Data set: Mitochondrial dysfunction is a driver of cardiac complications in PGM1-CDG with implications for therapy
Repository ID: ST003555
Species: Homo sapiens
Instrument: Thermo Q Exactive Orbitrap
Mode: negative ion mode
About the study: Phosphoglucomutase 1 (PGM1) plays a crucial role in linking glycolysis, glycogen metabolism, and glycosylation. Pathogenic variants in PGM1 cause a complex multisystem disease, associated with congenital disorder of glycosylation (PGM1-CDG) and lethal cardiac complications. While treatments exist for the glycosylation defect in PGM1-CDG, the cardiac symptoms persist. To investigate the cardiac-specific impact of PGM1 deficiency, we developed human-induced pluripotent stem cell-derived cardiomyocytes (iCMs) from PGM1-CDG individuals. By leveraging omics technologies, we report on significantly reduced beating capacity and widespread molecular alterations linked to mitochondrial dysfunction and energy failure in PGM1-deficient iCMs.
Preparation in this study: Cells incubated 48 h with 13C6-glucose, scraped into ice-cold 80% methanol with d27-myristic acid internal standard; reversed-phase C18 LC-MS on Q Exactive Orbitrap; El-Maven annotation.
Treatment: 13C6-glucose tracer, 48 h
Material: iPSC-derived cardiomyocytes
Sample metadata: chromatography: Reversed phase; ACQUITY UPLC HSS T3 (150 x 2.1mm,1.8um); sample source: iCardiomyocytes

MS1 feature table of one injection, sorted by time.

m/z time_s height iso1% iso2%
119.035 511 5.6e6 - -
216.092 511 1.7e6 11 68
164.839 513 4.4e6 - -
139.043 513 1.6e6 - -
129.869 513 1.5e6 - -
70.946 513 8.6e6 - -
72.943 514 8.7e6 - -
119.035 515 5.3e6 - -
70.946 516 8.9e6 - -
132.946 517 7.1e6 - -
195.811 517 4.4e6 - -
74.940 517 2.0e6 - -
164.838 517 1.1e6 - -
119.035 518 5.0e6 - -
103.040 518 2.6e6 - -
116.929 520 1.1e7 - -
132.946 520 8.9e6 - -
70.946 520 1.0e7 - -
164.839 521 3.4e6 - -
214.113 521 5.8e5 - -
70.946 522 1.2e7 - -
132.946 522 1.1e7 - -
119.035 522 6.0e6 - -
78.959 522 4.6e6 - -
121.029 522 2.7e6 - -
146.028 522 2.1e6 7 5
245.043 523 4.8e6 6 2
251.063 523 2.6e6 - -
248.053 523 2.1e6 6 14
182.005 524 6.1e5 - -
72.943 524 1.2e7 - -
135.895 524 8.1e6 - -
78.959 524 4.9e6 - -
176.936 524 3.2e6 - -
189.864 524 1.2e6 - -
195.811 526 8.7e6 - -
225.840 526 1.9e6 - -
227.837 526 1.2e6 - -
105.019 526 5.9e5 - -
308.098 527 8.7e5 - -
78.959 528 1.2e7 - -
72.943 528 1.1e7 - -
135.895 528 9.8e6 5 -
197.808 528 1.4e7 - -
399.948 528 1.6e6 22 65
188.866 528 1.0e6 - -
153.869 529 1.9e6 - -
608.836 530 7.7e5 - -
294.927 530 5.4e5 - -
174.947 530 5.4e5 - -
706.812 530 5.1e5 - -
158.925 531 1.3e6 - -
447.817 531 5.5e5 - -
196.895 531 1.1e7 - -
488.877 531 3.0e6 - -
586.854 531 1.6e6 - -
390.899 532 6.5e6 - -
197.895 532 1.1e6 17 -
133.014 532 8.9e5 - -
150.890 532 5.1e5 - -
148.053 532 1.7e6 - -
138.890 532 9.0e5 - -
159.965 532 5.4e5 - -
684.830 533 6.1e5 - -
134.943 534 1.6e7 - -
197.808 534 1.4e7 - -
146.046 534 1.4e7 - -
72.943 534 1.3e7 - -
135.895 534 1.1e7 5 31
119.035 534 5.3e6 - -
191.020 534 1.3e6 - -
510.859 534 1.2e6 - -
155.866 534 1.1e6 - -
173.057 534 1.3e6 - -
162.839 534 7.5e5 - -
98.967 534 7.5e5 - -
182.023 534 5.7e5 - -
148.053 535 9.4e6 - -
149.056 535 4.5e6 - -
147.049 535 3.6e6 - -
234.802 535 1.9e6 - -
151.063 535 1.7e6 - -
122.907 535 1.5e6 - -
116.035 535 1.5e6 - -
231.802 535 1.3e6 - -
232.801 535 1.2e6 - -
233.800 535 1.2e6 - -
150.059 535 1.1e6 - -
140.917 535 8.5e5 - -
118.042 535 6.8e5 - -
238.796 535 6.2e5 - -
175.063 535 5.6e5 - -
134.943 535 1.7e7 - -
314.905 535 2.8e6 - -
164.839 535 2.7e6 - -
412.882 535 2.6e6 - -
228.803 535 1.2e6 - -
164.838 535 9.7e5 - -
238.801 535 7.8e5 - -
378.108 535 6.8e5 - -
287.840 535 6.4e5 - -
128.035 537 7.7e6 - -
136.892 538 9.5e6 - -
260.154 538 9.6e5 13 -
256.160 538 8.7e6 13 68
74.940 538 4.5e6 - -
92.034 539 5.4e6 - -
144.035 539 6.7e5 - -
200.098 539 1.5e7 9 67
236.804 539 8.2e5 - -
162.842 540 3.5e6 - -
164.839 540 3.1e6 - -
204.092 540 1.7e6 11 -
91.031 540 1.3e6 - -
166.835 540 1.2e6 - -
259.022 540 8.4e5 13 -
180.860 540 6.4e5 - -
418.229 540 5.7e5 13 -
136.892 540 1.3e7 - -
89.024 540 9.1e6 - -
92.034 540 1.4e6 - -
420.226 540 7.1e5 18 49
92.928 541 1.6e6 - -
230.801 541 1.1e6 - -
166.836 541 8.7e5 - -
154.928 542 3.7e6 - -
236.799 542 2.0e6 - -
94.925 542 1.4e6 - -
234.798 542 1.2e6 - -
233.803 542 7.3e5 - -
235.800 542 6.8e5 - -
232.798 542 6.2e5 - -
168.832 542 5.3e5 - -
216.928 542 4.4e6 - -
156.925 542 1.4e6 - -
253.890 542 1.3e6 - -
198.918 542 6.9e5 - -
434.864 542 5.9e5 - -
274.887 542 5.2e5 - -
164.012 543 7.4e6 6 30
130.008 543 5.9e6 - -
94.039 543 4.5e6 - -
125.001 543 2.7e6 10 34
201.802 543 2.1e6 - -
255.890 543 2.1e6 - -
249.892 543 1.4e6 - -
252.891 543 1.3e6 - -
193.815 543 1.2e6 - -
127.008 543 1.0e6 - -
160.842 543 9.8e5 - -
257.892 543 9.2e5 - -
251.890 543 8.5e5 - -
254.891 543 6.5e5 - -
336.886 543 6.4e5 - -
257.887 543 5.9e5 - -
252.880 543 5.5e5 - -
135.895 543 9.8e6 - -
115.921 543 6.8e6 - -
182.066 543 6.4e6 - -
190.011 543 5.0e6 - -
184.073 543 1.9e6 - -
138.890 543 7.8e5 - -
187.072 543 6.0e5 - -
203.067 543 6.0e5 - -
207.058 544 8.0e6 - -
196.895 544 4.1e6 - -
399.948 544 1.7e6 23 65
227.960 544 1.2e6 - -
249.988 544 8.3e5 - -
206.055 545 1.3e6 - -
182.066 546 8.9e6 13 28
115.921 546 6.0e6 - -
204.048 546 4.9e6 - -
128.033 546 1.2e6 - -
74.024 546 7.1e5 - -
129.032 546 5.0e5 - -
90.028 546 1.6e7 1 6
119.035 546 5.9e6 - -
121.029 546 3.1e6 - -
174.037 546 3.0e6 - -
179.056 546 9.7e5 21 -
207.058 547 1.4e7 - -
90.019 548 1.8e6 - -
218.067 548 9.2e5 - -
115.921 548 7.0e6 - -
204.048 548 6.4e6 12 27
221.077 548 5.6e6 - -
87.009 548 2.2e6 - -
203.082 548 1.3e6 - -
201.038 548 5.9e5 - -
78.959 550 5.0e6 - -
174.037 550 4.0e6 - -
90.028 550 1.4e7 - -
119.035 550 7.8e6 5 39
187.001 550 2.0e6 - -
228.960 551 1.7e6 - -
136.893 551 7.9e5 - -
129.032 551 1.9e6 - -
221.077 552 1.0e7 6 -
128.038 552 4.3e6 - -
